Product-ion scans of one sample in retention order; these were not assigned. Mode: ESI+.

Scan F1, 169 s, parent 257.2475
197.1278 / 40, 156.0764 / 35, 154.0730 / 50, 147.0421 / 40, 136.0747 / 100, 134.0306 / 25, 121.0985 / 38, 119.0497 / 27, 117.0886 / 29, 109.1002 / 25, 107.0483 / 41, 103.0726 / 84, 103.0514 / 28, 95.0843 / 80

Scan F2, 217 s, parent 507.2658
507.2667 / 100, 395.2062 / 13, 377.1936 / 12, 371.6881 / 12, 314.1722 / 12, 312.1495 / 13, 298.1526 / 17, 263.1066 / 12, 245.1261 / 12, 244.1649 / 73, 213.1218 / 16, 209.1263 / 12, 129.1009 / 28, 110.0689 / 74

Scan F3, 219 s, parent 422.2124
357.2086 / 10, 332.8481 / 8, 269.1105 / 10, 244.1661 / 18, 217.1266 / 9, 185.1648 / 11, 183.1503 / 9, 149.0490 / 8, 149.0221 / 100, 129.1015 / 22, 127.1439 / 10, 120.0790 / 10, 116.0670 / 9, 110.0690 / 41

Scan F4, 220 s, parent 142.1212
129.0430 / 32, 128.0475 / 29, 127.0524 / 24, 118.0703 / 23, 118.0617 / 20, 117.0676 / 70, 117.0558 / 100, 116.0602 / 19, 115.0529 / 86, 106.0466 / 17, 105.0417 / 28, 103.0518 / 24, 102.0448 / 32, 95.0480 / 26

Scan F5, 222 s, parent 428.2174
428.2169 / 14, 423.2168 / 13, 422.8813 / 29, 422.2134 / 100, 381.1731 / 8, 380.6728 / 22, 380.1723 / 61, 366.1750 / 9, 356.1811 / 13, 324.6551 / 8, 314.1699 / 23, 296.1599 / 12, 269.1067 / 14, 217.1183 / 40

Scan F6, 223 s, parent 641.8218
641.8246 / 100, 533.7672 / 16, 485.7391 / 8, 485.2403 / 27, 471.2391 / 8, 397.1631 / 17, 380.1736 / 12, 363.1782 / 13, 315.1724 / 20, 314.1711 / 97, 269.1072 / 27, 218.1241 / 7, 217.1169 / 18, 118.0853 / 7

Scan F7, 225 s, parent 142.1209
129.0558 / 12, 128.0478 / 22, 127.0508 / 6, 121.0459 / 7, 120.0427 / 8, 118.0649 / 5, 117.0677 / 26, 117.0553 / 40, 116.0612 / 13, 116.0485 / 14, 115.0527 / 100, 108.9488 / 5, 105.0431 / 16, 103.0521 / 44

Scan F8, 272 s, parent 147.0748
144.0784 / 19, 143.0711 / 22, 128.0483 / 7, 118.0638 / 100, 117.0560 / 55, 116.0575 / 8, 115.0520 / 19, 111.0844 / 9, 105.0668 / 7, 104.0477 / 7, 103.0497 / 10, 100.1126 / 7, 96.0783 / 8, 95.0841 / 14

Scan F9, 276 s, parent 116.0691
114.1247 / 15, 113.1055 / 30, 108.9532 / 5, 105.0670 / 14, 105.0410 / 11, 104.8636 / 5, 104.0586 / 13, 104.0310 / 9, 103.0518 / 100, 103.0139 / 7, 100.9419 / 7, 96.9907 / 12, 95.0834 / 11, 95.0468 / 23

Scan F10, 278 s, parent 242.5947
236.9204 / 3, 231.2434 / 3, 218.1368 / 3, 217.1334 / 17, 172.1115 / 5, 154.0724 / 33, 153.0651 / 2, 123.1147 / 3, 121.0822 / 10, 120.0791 / 100, 109.0993 / 9, 98.0582 / 19, 97.0993 / 8, 95.0837 / 19

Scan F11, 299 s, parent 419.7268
399.2026 / 10, 366.2200 / 4, 365.2181 / 22, 338.2258 / 5, 337.2232 / 25, 252.1341 / 9, 245.1279 / 10, 231.1163 / 9, 230.1131 / 100, 217.1333 / 12, 213.0867 / 11, 183.1489 / 11, 155.0803 / 14, 133.0593 / 6

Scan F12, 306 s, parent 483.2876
483.2863 / 5, 474.7805 / 4, 474.2816 / 10, 418.2407 / 3, 417.7393 / 5, 409.2416 / 3, 376.2203 / 3, 367.2156 / 4, 316.1860 / 8, 308.1971 / 5, 216.1422 / 9, 215.1387 / 100, 211.1439 / 15, 183.1489 / 9

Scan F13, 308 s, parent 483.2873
483.2881 / 6, 474.7810 / 4, 474.2825 / 7, 418.2422 / 3, 417.7384 / 6, 409.2422 / 3, 376.2219 / 3, 316.1867 / 8, 308.1958 / 5, 216.1423 / 11, 215.1385 / 100, 211.1438 / 12, 183.1488 / 10, 169.1328 / 3

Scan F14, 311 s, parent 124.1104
111.9403 / 16, 111.0432 / 25, 109.9414 / 21, 107.0452 / 25, 103.0515 / 100

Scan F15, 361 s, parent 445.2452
399.2025 / 41, 384.2313 / 17, 383.2282 / 84, 314.1794 / 12, 286.1759 / 27, 263.1387 / 46, 245.1283 / 33, 236.1474 / 15, 235.1437 / 100, 230.1581 / 11, 229.1546 / 92, 217.1332 / 27, 155.0801 / 17, 136.0744 / 93

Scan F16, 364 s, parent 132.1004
130.0638 / 100, 128.0494 / 20, 124.9613 / 4, 119.0114 / 3, 117.0532 / 16, 107.0582 / 8, 105.9204 / 5, 105.0684 / 13, 105.0431 / 15, 103.0533 / 73, 102.0419 / 18, 96.8960 / 2, 96.0852 / 9, 95.0461 / 4

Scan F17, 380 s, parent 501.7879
501.7889 / 13, 383.2293 / 41, 286.1759 / 15, 245.1289 / 15, 244.1286 / 65, 229.1543 / 100, 217.1342 / 17, 213.1595 / 31, 185.1639 / 43, 170.0813 / 16, 142.1212 / 13, 136.0741 / 31, 128.0699 / 12, 124.1101 / 23

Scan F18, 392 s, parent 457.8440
439.3269 / 35, 414.2941 / 29, 413.7949 / 66, 357.7536 / 36, 357.2516 / 89, 326.2434 / 88, 277.2110 / 29, 276.7097 / 100, 220.1678 / 36, 213.1599 / 24, 202.1920 / 51, 173.1070 / 27, 144.0794 / 79, 142.0857 / 48

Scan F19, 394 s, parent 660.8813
531.3010 / 59, 530.2965 / 74, 395.2674 / 20, 344.1800 / 43, 296.1964 / 12, 244.1322 / 14, 230.1561 / 23, 230.1133 / 12, 229.1534 / 100, 227.1022 / 15, 188.0916 / 16, 170.0801 / 22, 169.1329 / 13, 128.0674 / 13

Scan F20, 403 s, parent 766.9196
608.3484 / 21, 607.3459 / 73, 584.3277 / 20, 583.3243 / 49, 509.2807 / 24, 508.2767 / 89, 480.2806 / 16, 409.2082 / 50, 381.2116 / 17, 345.1849 / 14, 344.1815 / 100, 227.1024 / 21, 188.0910 / 14, 170.0812 / 17

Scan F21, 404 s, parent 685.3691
685.3698 / 30, 474.2780 / 21, 473.2748 / 62, 361.1949 / 21, 360.1916 / 72, 326.1856 / 53, 299.1937 / 22, 298.1905 / 100, 263.1392 / 30, 245.1275 / 12, 229.1525 / 12, 211.1451 / 15, 199.1231 / 34, 183.1497 / 12

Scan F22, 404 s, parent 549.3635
360.1827 / 10, 332.2068 / 11, 326.2079 / 19, 316.2229 / 17, 230.1573 / 18, 229.1548 / 100, 213.1237 / 11, 211.1454 / 13, 191.1280 / 12, 183.1490 / 13, 170.0797 / 21, 144.0789 / 21, 128.0692 / 19, 99.0888 / 10

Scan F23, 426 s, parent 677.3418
677.3428 / 100, 534.2701 / 11, 188.0916 / 8, 186.1100 / 14, 185.1069 / 94, 174.1091 / 6, 173.1072 / 37, 170.0820 / 9, 156.0791 / 13, 148.0740 / 19, 145.0822 / 9, 144.0794 / 88, 128.0686 / 6, 124.1110 / 7

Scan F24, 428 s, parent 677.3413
677.3433 / 95, 534.2696 / 15, 490.2583 / 8, 383.2103 / 7, 245.1159 / 5, 229.1529 / 9, 186.1101 / 10, 185.1068 / 100, 173.1071 / 26, 170.0813 / 11, 156.0805 / 22, 148.0738 / 11, 145.0841 / 7, 144.0795 / 62

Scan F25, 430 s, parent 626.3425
606.3607 / 14, 455.2663 / 10, 360.1912 / 14, 344.1802 / 56, 326.1844 / 20, 299.1913 / 10, 298.1905 / 35, 279.1670 / 10, 269.1843 / 18, 229.1178 / 9, 227.1031 / 20, 173.1065 / 31, 144.0792 / 100, 101.0701 / 10

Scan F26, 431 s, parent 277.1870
277.1877 / 100, 220.0867 / 39, 203.0855 / 13, 202.0745 / 9, 201.0432 / 18, 192.0930 / 53, 191.0854 / 20, 157.0764 / 9, 151.0860 / 7, 144.0796 / 16, 137.0941 / 7, 121.0270 / 7, 115.0522 / 14, 105.0687 / 12

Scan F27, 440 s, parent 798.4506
798.4550 / 50, 475.2816 / 6, 474.2792 / 32, 473.2755 / 93, 376.2231 / 15, 360.1902 / 6, 327.1883 / 10, 326.1866 / 43, 299.1950 / 18, 298.1913 / 100, 245.1279 / 6, 217.1341 / 5, 200.1267 / 6, 199.1227 / 43

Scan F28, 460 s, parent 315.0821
297.0749 / 3, 204.9895 / 2, 203.9962 / 2, 202.9941 / 21, 198.9987 / 2, 187.9870 / 7, 186.9940 / 8, 185.9913 / 100, 184.9837 / 9, 156.0285 / 2, 155.0262 / 19, 143.9562 / 1, 96.0875 / 3, 95.0835 / 55

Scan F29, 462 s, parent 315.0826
297.0739 / 2, 204.9901 / 3, 202.9938 / 27, 198.9981 / 2, 187.9884 / 11, 186.9941 / 9, 185.9916 / 100, 184.9835 / 10, 172.9849 / 3, 156.9884 / 2, 155.0264 / 24, 113.0149 / 2, 96.0877 / 3, 95.0837 / 49

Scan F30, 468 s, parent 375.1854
375.1862 / 12, 233.1151 / 6, 232.1117 / 29, 185.0785 / 2, 157.0825 / 1, 145.0821 / 10, 144.0796 / 100, 143.0720 / 2, 117.0678 / 1

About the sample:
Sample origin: Xenorhabdus
MS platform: impact
Preparation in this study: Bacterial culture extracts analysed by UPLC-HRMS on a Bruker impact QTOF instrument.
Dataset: Xenorhabdus Photorhabdus GoetheUni
